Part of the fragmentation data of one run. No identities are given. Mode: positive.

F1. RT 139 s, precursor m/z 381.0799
[371.902,10%] [367.071,12%] [356.186,15%] [296.358,9%] [274.732,13%]
[248.726,11%] [245.916,9%] [231.911,9%] [223.992,9%] [217.033,9%]
[212.842,18%] [208.864,9%] [205.090,9%] [192.827,18%] [173.150,9%]
[152.036,9%] [123.052,36%] [112.110,100%]

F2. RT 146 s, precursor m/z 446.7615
[294.315,4%] [274.835,2%] [214.849,57%] [213.103,2%] [212.943,2%]
[212.851,100%] [198.087,3%] [175.213,2%] [174.897,23%] [124.057,8%]
[110.076,5%]

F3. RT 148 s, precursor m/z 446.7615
[326.985,3%] [325.844,3%] [250.874,6%] [235.085,7%] [232.880,3%]
[231.860,6%] [214.944,3%] [214.852,27%] [213.019,3%] [212.953,3%]
[212.920,4%] [212.849,100%] [180.142,3%] [176.893,7%] [174.900,8%]
[156.882,14%] [129.128,5%] [129.104,7%]

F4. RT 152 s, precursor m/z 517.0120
[503.083,5%] [494.283,6%] [451.413,7%] [440.820,5%] [422.805,14%]
[420.828,17%] [397.168,9%] [372.755,5%] [339.211,6%] [254.161,12%]
[216.885,22%] [207.077,13%] [176.888,10%] [174.893,100%] [156.888,7%]
[127.041,11%] [120.078,44%] [111.073,5%]

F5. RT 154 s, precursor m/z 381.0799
[370.743,7%] [340.143,7%] [327.923,7%] [282.886,24%] [281.723,8%]
[231.111,27%] [218.858,18%] [217.151,8%] [212.842,51%] [209.816,8%]
[202.899,100%] [154.967,26%] [146.055,19%] [121.989,7%] [121.041,15%]
[112.114,34%] [110.070,8%] [108.043,89%]

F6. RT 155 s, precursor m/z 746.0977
[534.687,4%] [489.986,4%] [428.025,4%] [410.021,6%] [400.017,18%]
[398.052,5%] [321.052,6%] [320.052,27%] [312.057,5%] [303.041,12%]
[302.040,100%] [276.058,6%] [204.062,10%] [178.087,7%] [176.993,13%]
[150.054,44%] [136.061,39%] [108.045,13%]

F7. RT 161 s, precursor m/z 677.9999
[622.185,28%] [447.984,67%] [410.902,41%] [368.009,69%] [332.945,27%]
[331.954,27%] [331.047,36%] [330.942,96%] [330.059,56%] [312.927,100%]
[312.046,62%] [292.805,32%] [216.906,25%] [212.853,61%] [177.002,28%]
[174.015,27%] [136.064,53%] [134.981,49%]

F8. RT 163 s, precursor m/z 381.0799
[302.837,16%] [299.794,13%] [296.925,32%] [259.862,20%] [240.092,34%]
[234.937,13%] [229.930,46%] [220.918,34%] [196.984,12%] [184.899,19%]
[184.113,24%] [182.904,35%] [152.897,13%] [145.096,24%] [136.061,54%]
[112.112,100%] [110.062,27%] [108.044,16%]

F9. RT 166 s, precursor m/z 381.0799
[261.753,29%] [251.102,18%] [245.887,10%] [232.864,19%] [228.924,9%]
[220.921,100%] [218.957,9%] [202.906,26%] [182.958,15%] [182.904,69%]
[160.919,22%] [148.053,11%] [136.101,11%] [136.061,61%] [133.068,61%]
[127.087,18%] [112.111,70%] [108.043,30%]

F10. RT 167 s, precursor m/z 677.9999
[578.688,22%] [542.678,24%] [447.988,34%] [410.898,26%] [350.008,35%]
[332.924,23%] [330.933,100%] [330.058,100%] [312.922,42%] [312.053,29%]
[216.904,40%] [212.850,28%] [176.996,42%] [174.894,19%] [143.110,17%]
[134.985,40%] [120.084,25%] [110.056,19%]

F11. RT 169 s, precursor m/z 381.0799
[308.752,5%] [274.847,14%] [265.839,5%] [262.933,8%] [224.928,32%]
[220.917,100%] [210.109,21%] [203.036,6%] [202.901,29%] [176.956,7%]
[138.042,14%] [136.058,54%] [133.914,5%] [130.153,7%] [129.127,21%]
[119.040,5%] [112.110,49%] [108.040,19%]

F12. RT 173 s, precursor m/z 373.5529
[232.077,3%] [222.068,4%] [220.935,3%] [204.062,3%] [178.947,5%]
[176.069,5%] [163.054,3%] [160.933,3%] [150.053,6%] [138.055,3%]
[137.065,7%] [136.931,11%] [136.061,100%] [125.070,4%] [120.038,8%]
[119.033,12%] [109.057,3%] [108.043,42%]

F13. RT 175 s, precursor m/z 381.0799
[239.842,11%] [232.861,17%] [220.915,100%] [215.869,31%] [202.910,48%]
[182.907,24%] [182.012,12%] [166.959,13%] [166.858,14%] [156.041,20%]
[139.939,12%] [136.059,30%] [135.117,16%] [130.141,15%] [122.099,26%]
[120.077,32%] [113.045,11%] [108.038,18%]

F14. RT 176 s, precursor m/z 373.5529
[336.794,3%] [301.028,2%] [234.867,3%] [222.082,3%] [220.912,3%]
[191.082,3%] [185.067,2%] [178.948,4%] [176.061,3%] [148.084,3%]
[137.063,5%] [136.929,5%] [136.062,100%] [131.065,2%] [125.067,5%]
[124.032,2%] [119.033,14%] [108.042,17%]

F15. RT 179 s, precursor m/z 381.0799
[282.866,12%] [274.928,10%] [248.939,10%] [241.866,8%] [232.876,11%]
[224.973,7%] [220.917,100%] [202.906,62%] [182.908,21%] [150.050,14%]
[140.955,18%] [137.069,21%] [136.058,65%] [131.086,7%] [125.069,23%]
[118.912,7%] [112.115,56%] [108.042,17%]

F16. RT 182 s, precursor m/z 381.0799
[286.841,36%] [283.184,15%] [282.875,21%] [242.936,37%] [221.105,24%]
[220.918,100%] [216.899,25%] [205.846,19%] [202.908,66%] [200.914,31%]
[184.144,13%] [156.129,8%] [152.061,16%] [136.066,28%] [129.138,29%]
[123.083,21%] [112.115,56%] [109.040,46%]

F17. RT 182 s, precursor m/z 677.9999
[615.612,18%] [581.265,32%] [466.505,16%] [465.981,17%] [447.983,58%]
[410.900,35%] [350.004,45%] [334.888,21%] [333.924,22%] [330.931,100%]
[330.056,76%] [312.928,40%] [312.048,98%] [217.097,26%] [203.056,26%]
[174.016,31%] [136.062,46%] [129.063,38%]

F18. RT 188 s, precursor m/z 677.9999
[594.271,44%] [574.685,19%] [465.983,39%] [445.707,28%] [412.908,25%]
[410.911,44%] [368.139,23%] [367.990,39%] [367.955,41%] [350.032,19%]
[341.176,23%] [330.940,63%] [330.062,45%] [312.945,24%] [312.047,100%]
[216.900,43%] [174.016,52%] [150.053,44%]

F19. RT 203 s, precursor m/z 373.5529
[320.052,6%] [295.181,3%] [291.829,3%] [280.883,3%] [262.878,4%]
[260.890,3%] [178.056,3%] [165.911,3%] [137.064,7%] [136.930,7%]
[136.061,100%] [133.048,4%] [125.065,4%] [123.061,6%] [120.043,4%]
[119.034,30%] [108.044,43%] [106.028,3%]

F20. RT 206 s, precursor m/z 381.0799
[344.855,28%] [320.919,7%] [282.913,7%] [264.855,12%] [262.886,11%]
[262.848,11%] [246.939,10%] [220.964,15%] [220.917,60%] [214.896,10%]
[214.854,36%] [202.901,60%] [171.002,28%] [144.042,10%] [136.063,100%]
[124.071,8%] [124.037,19%] [108.059,9%]

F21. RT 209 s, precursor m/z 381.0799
[290.828,13%] [282.871,45%] [263.333,10%] [234.874,24%] [232.870,30%]
[224.839,18%] [222.118,12%] [220.917,66%] [202.907,100%] [201.062,24%]
[190.849,20%] [182.915,19%] [167.090,9%] [141.099,25%] [136.065,26%]
[122.060,29%] [120.957,12%] [115.038,43%]

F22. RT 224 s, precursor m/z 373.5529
[302.031,3%] [284.033,5%] [282.872,3%] [231.857,3%] [222.075,2%]
[204.067,8%] [202.910,3%] [186.081,3%] [175.086,4%] [157.084,3%]
[148.994,6%] [137.061,14%] [136.061,100%] [132.077,3%] [125.071,6%]
[120.079,2%] [109.048,5%] [108.044,47%]

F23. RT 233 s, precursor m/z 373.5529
[216.858,5%] [205.087,3%] [186.057,4%] [180.064,5%] [176.993,6%]
[148.069,4%] [137.064,17%] [136.062,100%] [132.036,4%] [125.070,15%]
[123.062,4%] [121.049,3%] [120.076,6%] [120.045,4%] [119.033,9%]
[109.048,10%] [108.043,34%] [107.056,3%]

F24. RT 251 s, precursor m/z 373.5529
[254.852,4%] [220.929,3%] [204.060,5%] [198.933,3%] [150.054,5%]
[148.043,4%] [137.064,4%] [136.061,100%] [133.048,4%] [125.071,3%]
[119.036,9%] [109.049,11%] [108.045,21%]

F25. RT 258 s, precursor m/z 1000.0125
[995.832,5%] [935.097,4%] [932.473,2%] [925.853,7%] [903.979,11%]
[885.930,5%] [844.481,9%] [842.436,4%] [786.983,5%] [740.821,3%]
[705.771,17%] [681.307,5%] [663.743,2%] [653.826,3%] [485.698,5%]
[154.104,2%] [136.067,3%] [135.139,100%]

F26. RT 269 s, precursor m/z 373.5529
[320.054,3%] [280.886,6%] [216.858,2%] [204.072,11%] [198.889,4%]
[188.861,2%] [178.071,3%] [178.044,3%] [160.074,3%] [148.036,4%]
[137.066,11%] [136.062,100%] [130.067,4%] [124.036,4%] [123.056,3%]
[119.033,8%] [108.045,29%] [107.039,2%]

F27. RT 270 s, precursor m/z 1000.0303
[874.175,4%] [872.129,4%] [806.599,3%] [806.529,5%] [806.036,15%]
[751.604,13%] [733.904,22%] [680.804,5%] [656.892,7%] [634.102,4%]
[536.838,6%] [536.679,6%] [536.554,100%] [503.995,5%] [503.936,12%]
[417.056,3%] [283.695,3%] [233.057,4%]

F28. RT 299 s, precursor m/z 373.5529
[320.040,3%] [319.960,5%] [257.091,4%] [204.060,4%] [198.933,3%]
[177.070,3%] [158.058,5%] [157.063,4%] [138.060,3%] [137.064,5%]
[136.062,100%] [134.055,3%] [125.073,4%] [124.033,4%] [119.035,13%]
[117.066,3%] [109.051,8%] [108.044,44%]

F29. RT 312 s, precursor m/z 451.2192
[418.856,17%] [375.931,6%] [340.877,6%] [332.833,8%] [288.791,13%]
[284.834,3%] [254.807,13%] [250.886,15%] [237.116,4%] [233.874,6%]
[219.927,7%] [199.073,6%] [172.072,14%] [143.118,19%] [121.113,4%]
[121.081,13%] [120.080,100%] [109.066,18%]

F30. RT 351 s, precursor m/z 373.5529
[312.047,4%] [262.865,4%] [257.877,3%] [227.869,5%] [190.839,5%]
[186.080,3%] [178.067,5%] [176.996,3%] [160.055,5%] [150.054,4%]
[140.927,5%] [138.053,4%] [137.064,11%] [136.062,100%] [119.040,7%]
[110.977,5%] [110.058,4%] [108.044,51%]

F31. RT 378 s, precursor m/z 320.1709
[244.869,7%] [220.921,16%] [217.089,10%] [215.881,8%] [204.913,20%]
[202.907,100%] [202.126,5%] [184.897,12%] [181.049,10%] [152.902,24%]
[140.949,17%] [140.914,6%] [138.924,8%] [125.118,2%] [125.058,15%]
[123.083,9%] [122.942,6%] [106.027,3%]

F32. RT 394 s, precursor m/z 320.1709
[291.110,30%] [262.879,4%] [256.821,29%] [220.925,13%] [214.843,11%]
[202.904,100%] [198.924,30%] [192.890,10%] [186.913,8%] [159.898,28%]
[159.126,8%] [150.908,25%] [142.951,8%] [122.102,5%] [117.963,13%]
[104.940,10%] [102.996,41%] [100.054,12%]

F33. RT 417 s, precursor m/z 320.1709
[242.115,5%] [228.871,10%] [220.929,9%] [218.938,13%] [214.920,7%]
[214.863,19%] [212.849,20%] [202.962,8%] [202.905,100%] [201.080,14%]
[197.852,6%] [186.104,22%] [184.895,14%] [159.895,12%] [130.961,9%]
[125.059,40%] [109.038,4%] [100.048,28%]

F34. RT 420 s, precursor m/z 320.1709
[260.889,22%] [233.127,12%] [231.848,14%] [214.852,9%] [202.913,100%]
[198.918,11%] [190.934,8%] [190.900,20%] [186.910,9%] [172.071,7%]
[168.905,30%] [159.864,6%] [154.960,8%] [145.916,6%] [136.055,7%]
[130.952,16%] [104.944,9%] [100.046,39%]

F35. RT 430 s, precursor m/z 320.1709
[244.867,11%] [232.869,26%] [229.040,22%] [220.980,12%] [220.930,14%]
[215.860,7%] [214.925,7%] [214.870,31%] [202.909,100%] [199.829,8%]
[184.894,28%] [178.885,32%] [167.924,9%] [152.905,32%] [128.979,9%]
[125.067,9%] [125.049,13%] [106.945,8%]

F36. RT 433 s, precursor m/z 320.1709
[262.888,9%] [242.830,17%] [220.917,13%] [216.852,7%] [202.905,100%]
[198.930,9%] [184.900,6%] [158.900,21%] [153.919,9%] [153.201,6%]
[153.052,57%] [152.905,52%] [140.958,13%] [127.026,8%] [120.923,15%]
[116.978,24%] [109.029,8%] [100.043,8%]

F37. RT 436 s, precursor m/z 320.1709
[245.011,4%] [220.909,11%] [218.963,35%] [213.842,20%] [205.961,3%]
[203.006,4%] [202.906,100%] [192.097,5%] [182.903,23%] [178.934,7%]
[159.900,17%] [125.070,8%] [125.049,13%] [124.958,8%] [118.916,6%]
[116.918,9%] [109.065,9%] [101.042,6%]

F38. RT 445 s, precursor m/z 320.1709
[266.117,7%] [227.873,12%] [220.918,20%] [215.883,15%] [202.907,100%]
[197.854,6%] [184.906,15%] [182.912,11%] [159.892,47%] [157.133,5%]
[156.973,54%] [145.053,6%] [145.012,17%] [141.009,5%] [140.952,35%]
[125.948,12%] [123.041,4%] [105.069,44%]

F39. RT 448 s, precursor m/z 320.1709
[265.018,3%] [264.096,3%] [224.871,6%] [224.076,22%] [220.913,12%]
[218.004,4%] [203.084,4%] [202.910,100%] [198.053,10%] [182.920,4%]
[168.898,9%] [159.033,8%] [147.100,12%] [145.075,12%] [130.013,3%]
[125.064,17%] [120.947,13%] [103.921,3%]

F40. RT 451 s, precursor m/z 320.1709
[280.935,5%] [202.912,100%] [197.011,18%] [185.102,10%] [184.922,9%]
[160.957,7%] [160.899,5%] [150.841,5%] [148.910,34%] [145.018,22%]
[132.966,6%] [123.048,8%] [112.963,18%] [102.972,4%] [102.944,9%]
[101.060,13%] [100.074,12%] [100.045,50%]

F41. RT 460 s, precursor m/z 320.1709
[229.818,11%] [228.895,10%] [202.968,16%] [202.910,95%] [200.935,22%]
[198.915,14%] [184.898,100%] [182.911,25%] [153.902,15%] [143.086,51%]
[143.020,39%] [142.991,13%] [140.955,50%] [138.973,21%] [136.028,11%]
[135.885,88%] [118.099,11%] [111.096,11%]

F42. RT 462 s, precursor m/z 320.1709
[301.779,30%] [275.838,12%] [262.879,8%] [220.912,12%] [202.910,100%]
[198.860,11%] [166.939,11%] [162.044,12%] [159.898,17%] [149.068,8%]
[142.904,10%] [140.956,25%] [128.997,16%] [127.061,11%] [126.977,29%]
[125.066,8%] [122.947,14%] [117.928,35%]

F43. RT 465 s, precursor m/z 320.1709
[267.707,6%] [234.201,4%] [233.902,6%] [232.917,4%] [232.874,9%]
[205.008,5%] [202.908,100%] [196.879,4%] [184.890,7%] [153.057,13%]
[152.907,20%] [137.017,12%] [133.880,3%] [125.055,19%] [122.941,25%]
[103.973,10%] [103.941,18%] [101.062,5%]

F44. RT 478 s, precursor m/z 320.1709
[256.830,28%] [232.878,27%] [220.922,21%] [214.894,7%] [213.870,7%]
[202.908,100%] [184.883,10%] [171.056,23%] [151.929,7%] [151.888,27%]
[144.946,25%] [141.965,14%] [140.962,26%] [134.907,8%] [125.057,17%]
[120.948,7%] [108.040,15%] [100.046,21%]

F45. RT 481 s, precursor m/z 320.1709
[220.926,44%] [214.852,50%] [203.906,9%] [202.985,11%] [202.908,100%]
[202.137,9%] [200.020,14%] [184.906,14%] [181.175,10%] [180.950,14%]
[180.918,13%] [178.955,52%] [152.901,11%] [140.959,44%] [125.064,14%]
[114.974,15%] [108.047,11%] [100.053,9%]

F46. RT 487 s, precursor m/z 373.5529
[314.786,5%] [298.847,4%] [280.886,4%] [274.835,10%] [254.824,6%]
[222.072,5%] [216.897,6%] [204.064,12%] [194.078,4%] [148.059,14%]
[137.116,4%] [137.069,9%] [136.062,100%] [130.069,3%] [125.067,4%]
[121.041,10%] [109.046,7%] [108.045,19%]

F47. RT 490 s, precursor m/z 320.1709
[262.860,21%] [256.810,11%] [227.008,23%] [216.077,37%] [202.912,100%]
[198.894,13%] [184.900,19%] [182.903,14%] [179.086,36%] [168.897,13%]
[157.052,15%] [144.916,11%] [141.069,40%] [140.954,13%] [136.052,16%]
[121.941,15%] [120.068,14%] [100.048,41%]

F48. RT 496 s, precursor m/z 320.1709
[292.831,10%] [263.824,8%] [244.958,8%] [240.887,10%] [220.980,8%]
[220.920,56%] [202.902,100%] [200.925,16%] [195.179,8%] [173.858,6%]
[172.931,37%] [166.965,9%] [163.879,27%] [154.897,26%] [145.105,24%]
[136.940,13%] [133.114,6%] [104.053,6%]

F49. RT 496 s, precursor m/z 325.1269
[244.889,6%] [239.068,10%] [232.932,8%] [232.883,16%] [222.925,11%]
[221.830,14%] [220.915,54%] [217.033,21%] [212.867,41%] [202.909,100%]
[200.911,36%] [186.112,8%] [186.054,57%] [147.109,18%] [144.874,16%]
[141.076,6%] [129.076,9%] [117.073,23%]

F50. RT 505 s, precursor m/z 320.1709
[220.908,31%] [215.870,6%] [204.910,8%] [202.956,11%] [202.907,100%]
[200.916,34%] [196.963,15%] [188.853,39%] [185.122,8%] [183.907,5%]
[180.875,16%] [174.811,5%] [169.196,6%] [142.945,4%] [125.026,8%]
[104.038,5%] [103.948,16%] [102.945,15%]

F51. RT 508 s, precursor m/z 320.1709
[301.835,7%] [290.726,7%] [256.833,16%] [224.872,22%] [220.913,85%]
[213.112,14%] [202.902,100%] [184.887,16%] [183.955,9%] [183.917,41%]
[159.897,79%] [130.922,12%] [129.896,8%] [125.055,19%] [120.949,59%]
[114.946,16%] [106.071,12%] [100.047,86%]

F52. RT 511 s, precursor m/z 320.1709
[307.217,5%] [232.872,10%] [220.915,17%] [218.033,17%] [215.864,10%]
[202.904,98%] [200.919,50%] [184.942,4%] [184.898,16%] [171.062,26%]
[156.884,21%] [150.884,7%] [150.842,8%] [128.940,22%] [119.993,9%]
[118.086,18%] [106.993,56%] [100.045,100%]

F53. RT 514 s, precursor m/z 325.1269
[317.710,4%] [264.876,7%] [244.875,12%] [222.878,10%] [220.919,23%]
[207.013,14%] [202.910,100%] [184.887,7%] [178.909,8%] [152.069,37%]
[130.963,4%] [121.952,6%] [103.058,6%]

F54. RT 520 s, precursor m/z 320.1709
[293.115,6%] [264.104,5%] [215.861,23%] [214.852,61%] [202.909,100%]
[192.871,12%] [184.908,7%] [171.864,7%] [171.061,8%] [169.090,36%]
[168.903,37%] [130.131,6%] [130.002,18%] [128.920,19%] [122.945,21%]
[116.989,28%] [114.901,34%] [101.004,6%]

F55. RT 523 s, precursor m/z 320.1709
[293.677,6%] [282.995,7%] [263.221,7%] [263.186,5%] [256.826,21%]
[227.047,24%] [224.874,29%] [220.918,21%] [213.940,6%] [213.877,40%]
[202.908,100%] [184.917,7%] [168.896,19%] [132.072,8%] [124.141,4%]
[109.024,6%] [108.978,44%] [100.043,20%]

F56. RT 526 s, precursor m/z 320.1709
[240.839,35%] [224.872,25%] [220.885,53%] [202.964,12%] [202.906,100%]
[196.091,11%] [188.916,15%] [184.895,39%] [182.950,14%] [182.910,29%]
[140.944,15%] [140.905,56%] [125.108,9%] [125.039,27%] [125.019,30%]
[118.063,12%] [100.071,13%] [100.047,23%]

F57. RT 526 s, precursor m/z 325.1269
[262.873,9%] [220.927,39%] [214.822,15%] [212.928,6%] [204.901,10%]
[203.079,6%] [202.911,100%] [185.927,6%] [184.119,20%] [176.216,7%]
[172.093,31%] [171.860,8%] [152.910,12%] [125.867,25%] [124.960,24%]
[113.066,17%] [105.972,34%] [105.031,18%]

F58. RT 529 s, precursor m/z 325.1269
[271.240,7%] [262.861,31%] [235.952,9%] [235.839,27%] [220.929,42%]
[204.105,21%] [202.991,7%] [202.904,100%] [200.900,8%] [180.868,39%]
[175.896,14%] [174.095,28%] [173.956,9%] [173.121,7%] [152.912,33%]
[126.879,39%] [123.062,17%] [111.042,11%]

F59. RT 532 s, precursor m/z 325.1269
[314.959,6%] [307.119,6%] [250.788,4%] [239.788,12%] [236.080,4%]
[235.148,6%] [232.867,39%] [220.920,12%] [202.909,100%] [170.792,5%]
[166.943,10%] [155.087,9%] [147.017,29%] [145.108,6%] [144.965,66%]
[120.917,15%] [120.040,20%] [105.068,14%]

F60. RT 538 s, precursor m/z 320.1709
[280.908,13%] [256.833,23%] [230.155,9%] [214.856,24%] [202.914,100%]
[189.051,13%] [184.897,30%] [174.924,19%] [173.071,9%] [172.865,15%]
[164.911,25%] [152.906,8%] [139.015,12%] [125.058,11%] [122.948,17%]
[118.073,11%] [109.019,8%] [100.042,56%]

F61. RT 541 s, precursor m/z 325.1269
[318.793,6%] [301.255,5%] [237.206,7%] [237.148,14%] [223.102,34%]
[221.242,9%] [220.921,8%] [204.911,28%] [203.145,14%] [202.909,100%]
[198.120,13%] [194.095,31%] [184.904,35%] [166.954,7%] [151.097,29%]
[143.092,34%] [137.043,32%] [107.082,53%]

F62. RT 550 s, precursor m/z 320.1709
[282.868,10%] [274.831,24%] [221.998,5%] [221.941,39%] [220.916,12%]
[208.827,6%] [202.908,100%] [197.144,7%] [184.899,22%] [153.071,12%]
[150.923,7%] [150.897,5%] [144.937,9%] [144.914,12%] [140.954,12%]
[134.882,11%] [131.149,5%] [100.041,39%]

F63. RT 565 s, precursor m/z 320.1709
[281.347,7%] [227.020,62%] [216.856,11%] [203.096,10%] [202.907,100%]
[201.910,36%] [189.920,8%] [164.950,58%] [155.050,10%] [155.027,14%]
[153.166,7%] [136.986,10%] [135.074,73%] [124.877,76%] [103.963,16%]
[102.045,10%] [101.046,23%] [100.045,64%]

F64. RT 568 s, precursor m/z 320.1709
[285.138,6%] [259.197,8%] [220.925,15%] [215.070,6%] [214.865,7%]
[213.131,10%] [203.154,6%] [202.905,100%] [184.898,19%] [180.024,7%]
[177.048,36%] [171.077,29%] [164.913,8%] [125.061,9%] [116.999,16%]
[112.971,12%] [100.135,14%] [100.047,89%]

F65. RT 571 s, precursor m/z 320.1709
[272.092,5%] [244.892,17%] [220.915,17%] [206.116,10%] [203.005,8%]
[202.902,56%] [200.957,7%] [197.858,20%] [184.896,38%] [163.073,15%]
[159.887,5%] [140.945,9%] [140.908,22%] [134.882,13%] [132.975,26%]
[129.001,27%] [110.976,6%] [100.047,100%]

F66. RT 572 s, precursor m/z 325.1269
[286.784,12%] [225.155,20%] [224.881,8%] [222.856,35%] [220.917,100%]
[220.873,15%] [216.862,8%] [204.902,15%] [203.985,12%] [203.258,16%]
[202.911,31%] [200.923,46%] [192.882,42%] [148.919,19%] [140.953,9%]
[139.987,16%] [123.080,12%] [122.943,24%]

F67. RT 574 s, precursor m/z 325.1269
[286.142,6%] [264.876,13%] [249.897,20%] [248.879,5%] [246.229,11%]
[220.916,41%] [202.906,41%] [200.918,14%] [189.125,37%] [186.905,6%]
[185.021,7%] [184.890,5%] [172.863,11%] [150.054,9%] [149.905,100%]
[122.944,11%] [105.127,5%] [102.971,15%]

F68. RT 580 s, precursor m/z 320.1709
[221.918,7%] [214.885,12%] [204.913,5%] [202.910,42%] [198.961,18%]
[198.916,7%] [198.889,7%] [186.902,32%] [184.950,4%] [184.899,12%]
[145.108,6%] [144.916,7%] [143.074,4%] [130.881,14%] [118.082,10%]
[113.958,9%] [100.956,32%] [100.048,100%]

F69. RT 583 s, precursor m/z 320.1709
[228.938,3%] [220.913,10%] [211.014,5%] [202.898,22%] [198.888,18%]
[191.945,21%] [190.940,3%] [174.884,8%] [174.162,3%] [173.097,3%]
[158.891,3%] [153.918,3%] [142.954,25%] [140.954,3%] [131.084,4%]
[121.010,4%] [120.950,28%] [100.045,100%]

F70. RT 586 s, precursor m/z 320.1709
[269.773,3%] [257.827,5%] [236.185,3%] [232.190,3%] [223.006,3%]
[220.928,12%] [214.881,5%] [203.920,6%] [202.900,7%] [198.879,16%]
[184.891,5%] [168.876,5%] [152.066,25%] [125.063,13%] [121.036,3%]
[120.956,30%] [110.988,6%] [100.046,100%]

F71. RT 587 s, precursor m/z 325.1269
[309.004,3%] [262.866,17%] [233.248,8%] [225.826,8%] [220.914,52%]
[203.074,6%] [202.908,100%] [202.864,16%] [178.930,5%] [178.880,9%]
[172.854,31%] [168.832,3%] [160.963,19%] [154.872,5%] [135.099,4%]
[135.044,27%] [134.959,16%] [107.053,5%]

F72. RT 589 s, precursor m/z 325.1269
[244.880,69%] [222.900,16%] [215.953,10%] [215.863,50%] [205.051,36%]
[202.905,100%] [201.013,6%] [197.207,5%] [190.845,8%] [185.821,5%]
[184.898,16%] [178.890,6%] [176.784,6%] [164.028,17%] [131.092,34%]
[123.011,16%] [122.985,21%] [101.054,5%]

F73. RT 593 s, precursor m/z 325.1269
[263.000,8%] [220.952,23%] [220.917,46%] [220.004,8%] [217.859,29%]
[214.859,21%] [212.855,12%] [203.937,8%] [202.905,100%] [185.226,10%]
[185.185,8%] [184.899,24%] [170.855,56%] [168.910,14%] [133.919,32%]
[132.078,18%] [128.865,27%] [105.032,43%]

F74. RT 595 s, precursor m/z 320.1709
[287.792,7%] [256.023,9%] [254.090,5%] [247.138,22%] [240.859,11%]
[238.875,8%] [220.919,32%] [214.860,15%] [209.867,29%] [202.910,47%]
[185.809,7%] [173.120,3%] [158.074,4%] [125.061,67%] [103.060,20%]
[101.963,7%] [100.937,11%] [100.044,100%]

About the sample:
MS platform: 6530 QTOF
Run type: blank
Dataset: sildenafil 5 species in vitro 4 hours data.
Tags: sildeanfil, meatoblism, 5 speicis
MassIVE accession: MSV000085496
